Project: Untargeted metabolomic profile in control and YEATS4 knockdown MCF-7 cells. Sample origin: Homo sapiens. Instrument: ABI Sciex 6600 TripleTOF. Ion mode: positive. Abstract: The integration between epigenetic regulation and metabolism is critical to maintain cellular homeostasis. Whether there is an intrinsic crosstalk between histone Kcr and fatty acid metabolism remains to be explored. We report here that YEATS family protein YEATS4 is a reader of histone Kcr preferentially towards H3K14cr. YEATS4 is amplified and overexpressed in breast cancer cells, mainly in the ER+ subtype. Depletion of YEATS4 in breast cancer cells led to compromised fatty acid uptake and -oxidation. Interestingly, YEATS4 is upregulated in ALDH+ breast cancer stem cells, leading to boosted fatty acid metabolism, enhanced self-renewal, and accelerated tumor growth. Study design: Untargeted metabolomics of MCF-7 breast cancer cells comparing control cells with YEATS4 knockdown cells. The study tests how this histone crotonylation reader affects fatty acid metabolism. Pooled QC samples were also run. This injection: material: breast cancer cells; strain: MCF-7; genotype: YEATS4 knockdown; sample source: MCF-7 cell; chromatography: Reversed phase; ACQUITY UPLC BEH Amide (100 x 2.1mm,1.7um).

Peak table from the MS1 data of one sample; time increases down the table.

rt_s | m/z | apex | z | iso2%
466 | 601.067 | 1.6e3 | - | -
466 | 789.397 | 1.5e3 | - | -
467 | 1054.427 | 1.4e4 | - | -
467 | 1058.436 | 5.9e3 | - | -
467 | 286.100 | 4.3e3 | - | -
467 | 332.575 | 2.4e3 | - | -
467 | 330.086 | 2.2e3 | - | -
467 | 878.190 | 1.3e4 | 3 | -
467 | 664.144 | 1.0e4 | - | -
467 | 183.520 | 9.4e3 | - | -
467 | 205.093 | 5.2e3 | - | -
467 | 1058.624 | 4.2e3 | - | -
467 | 879.023 | 4.1e3 | - | -
467 | 187.091 | 3.0e3 | - | -
467 | 582.189 | 3.0e3 | - | -
467 | 640.068 | 2.1e3 | 1 | -
467 | 120.107 | 1.7e3 | - | -
467 | 937.201 | 1.6e3 | - | -
467 | 176.967 | 1.6e3 | - | -
468 | 1053.623 | 1.5e4 | 1 | -
468 | 915.212 | 8.2e3 | - | -
468 | 1053.427 | 6.9e3 | - | -
468 | 556.159 | 2.7e3 | - | -
468 | 684.285 | 2.6e3 | - | -
468 | 1058.026 | 2.6e3 | - | -
468 | 324.072 | 2.1e3 | - | -
468 | 712.122 | 1.8e3 | - | -
468 | 1058.825 | 1.6e3 | - | -
469 | 372.559 | 1.0e4 | - | -
469 | 766.097 | 7.1e3 | 1 | -
469 | 625.039 | 5.1e3 | - | -
469 | 778.234 | 2.7e3 | - | -
469 | 927.184 | 2.5e3 | - | -
469 | 373.067 | 1.6e3 | - | -
469 | 669.106 | 1.2e4 | 1 | 44
469 | 651.139 | 1.0e4 | 1 | 24
469 | 308.596 | 1.0e4 | - | -
469 | 275.578 | 8.6e3 | - | -
469 | 355.088 | 7.7e3 | 1 | -
469 | 538.147 | 7.2e3 | - | -
469 | 797.261 | 7.0e3 | 1 | 23
469 | 326.071 | 6.6e3 | - | -
469 | 667.103 | 5.2e3 | - | -
469 | 269.581 | 4.0e3 | - | -
469 | 611.300 | 3.2e3 | - | -
469 | 938.516 | 2.4e3 | - | -
469 | 879.358 | 2.1e3 | - | -
469 | 310.098 | 1.9e3 | - | -
469 | 689.241 | 1.9e3 | - | -
469 | 673.103 | 1.9e3 | - | -
469 | 674.100 | 1.9e3 | 1 | 68
469 | 256.101 | 1.9e3 | - | -
469 | 595.171 | 1.8e3 | - | -
470 | 130.054 | 1.1e4 | - | -
470 | 818.243 | 5.9e3 | - | -
470 | 187.088 | 5.2e3 | - | -
470 | 577.670 | 5.1e3 | 3 | -
470 | 550.149 | 4.6e3 | - | -
470 | 1001.535 | 4.4e3 | - | -
470 | 601.807 | 4.3e3 | - | -
470 | 749.114 | 4.2e3 | 1 | -
470 | 815.481 | 3.4e3 | 2 | -
470 | 409.103 | 3.3e3 | - | -
470 | 1057.701 | 3.3e3 | - | -
470 | 1057.819 | 3.2e3 | - | -
470 | 995.853 | 2.8e3 | - | -
470 | 622.058 | 2.2e3 | - | -
470 | 604.050 | 1.8e3 | - | -
470 | 1040.236 | 1.7e3 | 1 | -
470 | 632.151 | 1.6e3 | - | -
470 | 878.692 | 1.2e4 | - | -
470 | 399.159 | 8.4e3 | - | -
470 | 645.326 | 6.8e3 | 2 | -
470 | 204.160 | 6.7e3 | - | -
470 | 647.177 | 3.8e3 | - | -
470 | 568.157 | 3.0e3 | 1 | -
470 | 688.082 | 2.8e3 | - | -
470 | 306.088 | 2.8e3 | - | -
470 | 778.483 | 2.6e3 | - | -
470 | 778.220 | 2.2e3 | - | -
470 | 233.069 | 1.9e3 | - | -
471 | 893.499 | 6.2e3 | - | -
471 | 663.717 | 3.7e3 | - | -
471 | 568.163 | 3.4e3 | 1 | -
471 | 565.161 | 3.1e3 | 1 | -
471 | 310.217 | 2.2e3 | - | -
471 | 834.213 | 1.9e3 | - | -
472 | 264.061 | 7.0e3 | - | -
472 | 1054.835 | 3.9e3 | - | -
472 | 674.109 | 1.8e3 | - | -
472 | 1094.561 | 7.9e3 | - | -
472 | 1094.361 | 5.2e3 | - | -
472 | 1094.761 | 5.0e3 | - | -
472 | 920.387 | 4.1e3 | - | -
472 | 819.245 | 3.0e3 | - | -
472 | 349.085 | 2.5e3 | - | -
472 | 912.144 | 1.6e3 | - | -
472 | 579.193 | 1.6e3 | - | -
473 | 956.029 | 1.6e4 | - | -
473 | 849.808 | 1.5e4 | - | -
473 | 1092.180 | 1.5e4 | - | -
473 | 955.279 | 1.4e4 | 2 | -
473 | 1091.897 | 1.2e4 | - | -
473 | 849.690 | 8.6e3 | - | -
473 | 956.157 | 7.7e3 | - | -
473 | 808.898 | 7.2e3 | - | -
473 | 136.935 | 3.7e3 | - | -
473 | 404.042 | 3.6e3 | - | -
473 | 326.068 | 3.5e3 | - | -
473 | 422.051 | 3.2e3 | - | -
473 | 567.196 | 3.0e3 | - | -
473 | 250.997 | 2.3e3 | - | -
473 | 1092.613 | 2.1e3 | - | -
474 | 537.121 | 1.2e4 | 1 | -
474 | 601.358 | 1.2e4 | 1 | 12
474 | 394.103 | 1.1e4 | 1 | -
474 | 628.376 | 7.7e3 | 2 | -
474 | 934.402 | 4.4e3 | - | -
474 | 936.013 | 4.2e3 | 2 | -
474 | 562.333 | 4.0e3 | - | -
474 | 322.089 | 3.3e3 | - | -
474 | 994.048 | 2.9e3 | - | -
474 | 1058.426 | 2.9e3 | - | -
474 | 874.309 | 9.4e3 | 1 | -
474 | 636.173 | 4.7e3 | - | -
474 | 369.162 | 3.4e3 | - | -
474 | 1074.244 | 3.3e3 | - | -
474 | 342.034 | 1.9e3 | - | -
475 | 815.785 | 8.0e3 | - | -
475 | 1157.408 | 7.6e3 | - | -
475 | 208.176 | 2.7e3 | - | -
475 | 941.520 | 9.6e3 | - | -
475 | 715.409 | 3.1e3 | - | -
475 | 234.918 | 2.1e3 | - | -
475 | 941.146 | 1.5e3 | - | -
476 | 1073.240 | 7.2e3 | - | -
476 | 309.108 | 4.7e3 | - | -
476 | 958.473 | 4.5e3 | 2 | -
476 | 389.139 | 3.7e3 | - | -
476 | 698.416 | 3.5e3 | 1 | -
476 | 1102.498 | 2.4e3 | 1 | -
476 | 310.105 | 2.1e3 | - | -
476 | 529.997 | 1.7e3 | - | -
476 | 1075.237 | 1.7e3 | - | -
477 | 742.233 | 4.7e3 | 1 | -
477 | 537.620 | 4.5e3 | - | -
477 | 548.115 | 2.5e3 | - | -
477 | 330.086 | 2.3e3 | - | -
477 | 896.154 | 1.3e4 | 3 | -
477 | 927.506 | 1.1e4 | - | -
477 | 927.134 | 8.6e3 | - | -
477 | 1059.586 | 4.9e3 | - | -
477 | 309.105 | 4.5e3 | - | -
477 | 1060.008 | 2.6e3 | - | -
477 | 424.122 | 1.9e3 | - | -
477 | 1002.538 | 1.5e3 | - | -
478 | 927.384 | 1.2e4 | - | -
478 | 927.258 | 8.9e3 | - | -
478 | 1059.867 | 7.1e3 | - | -
478 | 824.455 | 6.6e3 | - | -
478 | 180.093 | 5.3e3 | - | -
478 | 824.566 | 3.8e3 | - | -
478 | 824.676 | 3.5e3 | - | -
478 | 1052.363 | 3.4e3 | - | -
478 | 757.429 | 3.2e3 | - | -
478 | 612.150 | 3.2e3 | - | -
478 | 992.412 | 2.8e3 | - | -
478 | 929.881 | 2.0e3 | - | -
478 | 341.041 | 1.8e3 | - | -
478 | 756.935 | 1.7e3 | - | -
478 | 827.241 | 1.7e3 | - | -
478 | 462.166 | 1.7e3 | - | -
479 | 925.276 | 1.1e4 | - | -
479 | 925.077 | 1.1e4 | - | -
479 | 771.066 | 5.1e3 | 3 | -
479 | 771.229 | 3.9e3 | 3 | -
479 | 925.679 | 3.5e3 | - | -
479 | 234.916 | 2.5e3 | - | -
479 | 798.036 | 2.2e3 | - | -
479 | 152.062 | 1.7e3 | - | -
479 | 176.967 | 1.6e3 | - | -
479 | 779.756 | 1.1e4 | - | -
479 | 780.427 | 6.8e3 | - | -
479 | 931.841 | 6.7e3 | 3 | -
479 | 925.477 | 5.6e3 | - | -
479 | 873.555 | 4.7e3 | - | -
479 | 660.910 | 3.8e3 | - | -
479 | 158.956 | 3.3e3 | - | -
479 | 874.144 | 2.4e3 | - | -
479 | 775.239 | 2.2e3 | - | -
480 | 863.707 | 1.6e4 | 3 | -
480 | 1110.479 | 1.4e4 | - | -
480 | 971.296 | 1.3e4 | 1 | -
480 | 1110.193 | 1.2e4 | - | -
480 | 1110.048 | 1.0e4 | - | -
480 | 974.545 | 9.3e3 | - | -
480 | 1110.622 | 8.7e3 | - | -
480 | 864.152 | 8.2e3 | - | -
480 | 974.294 | 7.5e3 | 2 | -
480 | 1110.763 | 6.9e3 | - | -
480 | 1109.903 | 5.1e3 | 1 | -
480 | 1113.478 | 4.5e3 | - | -
480 | 866.478 | 4.1e3 | - | -
480 | 1113.617 | 3.8e3 | - | -
480 | 866.264 | 3.1e3 | - | -
480 | 183.155 | 2.6e3 | - | -
480 | 657.151 | 2.0e3 | - | -
480 | 924.676 | 1.9e3 | - | -
480 | 470.162 | 1.8e3 | - | -
480 | 438.785 | 1.8e3 | - | -
481 | 188.121 | 1.6e4 | - | -
481 | 863.596 | 1.5e4 | 3 | -
481 | 1110.334 | 1.3e4 | - | -
481 | 701.086 | 1.1e4 | 3 | -
481 | 777.540 | 9.7e3 | - | -
481 | 972.169 | 8.8e3 | - | -
481 | 1036.560 | 8.8e3 | 3 | -
481 | 526.064 | 8.7e3 | 2 | -
481 | 508.022 | 8.2e3 | 1 | -
481 | 974.164 | 4.5e3 | 2 | -
481 | 998.539 | 3.9e3 | - | -
481 | 404.044 | 2.3e3 | - | -
481 | 1113.909 | 2.2e3 | - | -
481 | 509.025 | 1.6e3 | - | -
481 | 681.376 | 1.3e4 | 2 | -
481 | 1018.292 | 8.7e3 | - | -
481 | 1018.045 | 8.4e3 | 2 | -
481 | 908.163 | 7.5e3 | 3 | -
481 | 682.129 | 6.7e3 | - | -
481 | 1037.559 | 5.6e3 | - | -
481 | 1018.795 | 4.1e3 | - | -
481 | 901.486 | 3.4e3 | - | -
481 | 225.215 | 3.3e3 | - | -
481 | 429.057 | 3.0e3 | - | -
481 | 349.087 | 2.5e3 | - | -
481 | 258.673 | 2.4e3 | - | -
481 | 332.900 | 1.6e3 | - | -
482 | 205.161 | 5.6e3 | - | -
482 | 286.097 | 4.3e3 | - | -
482 | 444.049 | 3.3e3 | - | -
482 | 824.445 | 3.0e3 | 3 | -
482 | 310.100 | 2.2e3 | - | -
482 | 530.007 | 1.8e3 | - | -
482 | 177.964 | 1.8e3 | - | -
482 | 879.904 | 1.6e3 | - | -
482 | 516.340 | 1.6e3 | - | -
482 | 953.752 | 7.5e3 | 2 | -
482 | 820.704 | 6.3e3 | 2 | -
482 | 820.452 | 4.7e3 | 2 | -
482 | 83.012 | 4.3e3 | - | -
482 | 612.154 | 2.6e3 | - | -
482 | 1094.276 | 2.0e3 | - | -
482 | 182.088 | 1.6e3 | - | -
483 | 247.103 | 1.3e4 | 1 | -
483 | 258.120 | 8.5e3 | - | -
483 | 264.059 | 7.7e3 | - | -
483 | 991.278 | 5.7e3 | 2 | -
483 | 991.524 | 5.4e3 | - | -
483 | 892.331 | 4.7e3 | 1 | -
483 | 459.636 | 3.0e3 | - | -
483 | 310.213 | 2.1e3 | - | -
483 | 924.507 | 1.8e3 | - | -
483 | 484.997 | 1.8e3 | - | -
483 | 474.071 | 1.6e3 | - | -
484 | 340.042 | 7.1e3 | - | -
484 | 179.054 | 4.2e3 | - | -
484 | 900.164 | 4.2e3 | - | -
484 | 1002.773 | 2.8e3 | - | -
484 | 835.305 | 1.9e3 | 2 | -
484 | 1002.974 | 1.7e3 | - | -
484 | 835.641 | 5.2e3 | - | -
484 | 835.472 | 5.1e3 | - | -
484 | 306.229 | 4.3e3 | - | -
484 | 1002.373 | 3.9e3 | - | -
484 | 140.006 | 3.8e3 | - | -
484 | 900.493 | 3.2e3 | - | -
484 | 1002.575 | 3.0e3 | - | -
484 | 833.131 | 2.6e3 | - | -
484 | 233.645 | 2.4e3 | - | -
484 | 835.975 | 2.0e3 | - | -
484 | 846.344 | 1.9e3 | - | -
485 | 240.178 | 4.9e3 | - | -
485 | 351.252 | 4.9e3 | - | -
485 | 851.300 | 2.1e3 | - | -
485 | 1058.199 | 1.9e3 | - | -
485 | 118.923 | 1.7e3 | - | -
485 | 1006.966 | 1.6e3 | - | -
486 | 176.128 | 1.1e4 | - | -
486 | 369.266 | 4.0e3 | 1 | -
486 | 712.721 | 3.8e3 | - | -
486 | 334.223 | 2.5e3 | - | -
486 | 332.576 | 2.1e3 | - | -
486 | 1057.095 | 5.6e3 | 2 | -
486 | 1054.638 | 5.0e3 | - | -
486 | 838.137 | 2.9e3 | - | -
487 | 717.646 | 1.4e4 | 2 | -
487 | 574.519 | 1.1e4 | - | -
487 | 574.719 | 9.4e3 | - | -
487 | 956.525 | 8.7e3 | 3 | -
487 | 574.919 | 7.1e3 | - | -
487 | 878.866 | 4.6e3 | - | -
487 | 1054.431 | 3.8e3 | - | -
487 | 878.699 | 3.0e3 | - | -
487 | 330.085 | 2.6e3 | - | -
487 | 955.841 | 2.4e3 | - | -
487 | 964.191 | 2.2e3 | - | -
487 | 1055.564 | 2.2e3 | - | -
488 | 130.101 | 3.7e3 | - | -
488 | 1057.439 | 3.1e3 | - | -
488 | 703.377 | 2.6e3 | - | -
488 | 349.213 | 2.1e3 | 2 | -
488 | 234.096 | 2.1e3 | - | -
489 | 147.083 | 2.1e3 | - | -
489 | 837.134 | 1.8e3 | 3 | -
490 | 1057.824 | 2.9e3 | - | -
490 | 286.099 | 2.8e3 | - | -
490 | 628.105 | 2.3e3 | 2 | -
490 | 189.141 | 5.6e3 | - | -
490 | 587.620 | 4.9e3 | - | -
490 | 796.480 | 2.9e3 | - | -
490 | 245.066 | 2.3e3 | - | -
490 | 587.761 | 2.1e3 | - | -
490 | 728.242 | 1.7e3 | - | -
491 | 706.258 | 1.4e4 | - | -
491 | 823.632 | 1.2e4 | 3 | -
491 | 685.218 | 1.1e4 | - | -
491 | 618.102 | 1.1e4 | - | -
491 | 685.053 | 1.0e4 | 3 | -
491 | 705.973 | 9.9e3 | - | -
491 | 823.462 | 8.8e3 | 3 | -
491 | 988.358 | 7.6e3 | - | -
491 | 988.757 | 5.9e3 | - | -
491 | 685.557 | 5.9e3 | - | -
491 | 822.061 | 5.5e3 | - | -
491 | 587.332 | 4.3e3 | - | -
491 | 618.349 | 4.0e3 | - | -
491 | 684.885 | 3.7e3 | - | -
491 | 1027.077 | 3.7e3 | 1 | -
491 | 618.482 | 3.0e3 | - | -
491 | 742.415 | 2.9e3 | - | -
491 | 821.663 | 2.7e3 | - | -
491 | 822.465 | 2.5e3 | - | -
491 | 1026.830 | 2.4e3 | 2 | -
491 | 728.075 | 2.1e3 | - | -
491 | 617.975 | 1.0e4 | - | -
491 | 706.400 | 1.0e4 | - | -
491 | 988.158 | 7.7e3 | 1 | -
491 | 997.746 | 6.3e3 | 1 | -
491 | 706.545 | 6.0e3 | - | -
491 | 987.957 | 5.6e3 | 1 | -
491 | 822.265 | 4.6e3 | - | -
491 | 823.297 | 3.6e3 | 1 | -
491 | 621.975 | 3.5e3 | - | -
491 | 706.687 | 3.2e3 | - | -
491 | 744.433 | 2.4e3 | 3 | -
491 | 721.250 | 2.4e3 | - | -
491 | 854.621 | 2.4e3 | - | -
491 | 697.678 | 2.3e3 | - | -
491 | 841.290 | 2.1e3 | - | -
491 | 987.759 | 2.0e3 | - | -
491 | 735.246 | 1.9e3 | - | -
491 | 624.348 | 1.5e3 | - | -
492 | 831.790 | 1.2e4 | 2 | -
492 | 883.119 | 1.2e4 | 1 | -
492 | 883.323 | 1.2e4 | - | -
492 | 621.094 | 1.1e4 | - | -
492 | 993.150 | 1.0e4 | - | -
492 | 831.622 | 9.5e3 | 2 | -
492 | 621.846 | 9.3e3 | - | -
492 | 883.721 | 8.4e3 | - | -
492 | 997.944 | 7.8e3 | - | -
492 | 887.921 | 5.4e3 | - | -
492 | 998.345 | 5.3e3 | - | -
492 | 705.824 | 5.2e3 | - | -
492 | 857.452 | 4.3e3 | - | -
492 | 882.918 | 3.8e3 | - | -
492 | 831.456 | 3.7e3 | - | -
492 | 844.453 | 3.7e3 | 3 | -
492 | 739.934 | 3.6e3 | - | -
492 | 832.459 | 3.2e3 | - | -
492 | 631.226 | 3.2e3 | - | -
492 | 1013.349 | 3.1e3 | - | -
492 | 1109.144 | 3.0e3 | 2 | -
492 | 735.107 | 2.9e3 | - | -
492 | 844.293 | 2.7e3 | 3 | -
492 | 734.959 | 2.7e3 | - | -
492 | 888.318 | 2.6e3 | - | -
492 | 715.387 | 2.5e3 | - | -
492 | 715.532 | 2.5e3 | - | -
492 | 997.544 | 2.4e3 | - | -
492 | 1013.545 | 2.3e3 | - | -
492 | 1109.902 | 2.3e3 | - | -
492 | 1013.154 | 2.3e3 | - | -
492 | 1012.946 | 2.0e3 | - | -
492 | 887.319 | 2.0e3 | - | -
492 | 854.452 | 2.0e3 | - | -
492 | 1001.138 | 1.9e3 | - | -
492 | 813.461 | 1.8e3 | - | -
492 | 841.121 | 1.7e3 | - | -
492 | 715.247 | 1.7e3 | - | -
